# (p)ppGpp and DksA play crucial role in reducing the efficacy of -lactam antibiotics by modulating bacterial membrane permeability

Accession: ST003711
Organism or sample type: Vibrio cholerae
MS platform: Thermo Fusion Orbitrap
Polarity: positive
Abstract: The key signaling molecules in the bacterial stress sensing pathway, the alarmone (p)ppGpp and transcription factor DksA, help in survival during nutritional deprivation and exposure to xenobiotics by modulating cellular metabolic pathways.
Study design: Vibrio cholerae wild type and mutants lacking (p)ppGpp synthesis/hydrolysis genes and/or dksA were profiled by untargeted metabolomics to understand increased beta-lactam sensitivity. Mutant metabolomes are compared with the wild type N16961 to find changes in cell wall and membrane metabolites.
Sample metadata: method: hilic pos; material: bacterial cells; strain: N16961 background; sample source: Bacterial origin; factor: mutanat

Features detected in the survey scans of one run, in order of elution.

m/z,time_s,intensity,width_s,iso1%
349.908,248,4.8e3,9,-
250.954,248,4.7e3,9,-
127.123,248,4.7e3,16,-
268.831,248,4.7e3,18,-
197.873,248,4.4e3,20,-
114.894,250,4.3e4,169,-
360.845,250,1.2e4,14,-
248.781,250,1.1e4,130,-
421.668,250,8.8e3,92,-
283.225,250,8.4e3,133,-
109.076,250,7.6e3,156,-
611.185,250,7.2e3,117,-
899.434,250,6.9e3,41,-
322.889,250,6.8e3,14,-
850.551,250,6.6e3,35,-
870.520,250,6.4e3,21,-
226.180,250,6.1e3,32,-
419.671,250,6.1e3,48,-
839.604,250,5.6e3,37,-
427.378,250,5.4e3,64,-
291.775,250,5.3e3,57,-
94.930,250,4.7e3,27,-
722.509,250,4.7e3,14,-
123.079,252,3.3e4,235,-
347.736,252,1.2e4,103,-
437.642,252,1.1e4,64,-
908.384,252,8.5e3,50,-
416.617,252,6.3e3,37,-
266.753,252,6.2e3,50,-
282.279,252,6.0e3,66,-
871.481,252,5.5e3,46,-
598.418,252,5.3e3,18,-
839.288,252,5.1e3,14,-
398.819,252,4.8e3,11,-
226.159,252,4.6e3,32,-
365.707,254,8.6e3,73,-
255.243,254,7.1e3,235,-
890.413,254,6.7e3,35,-
188.128,254,6.3e3,34,-
869.484,254,5.8e3,43,-
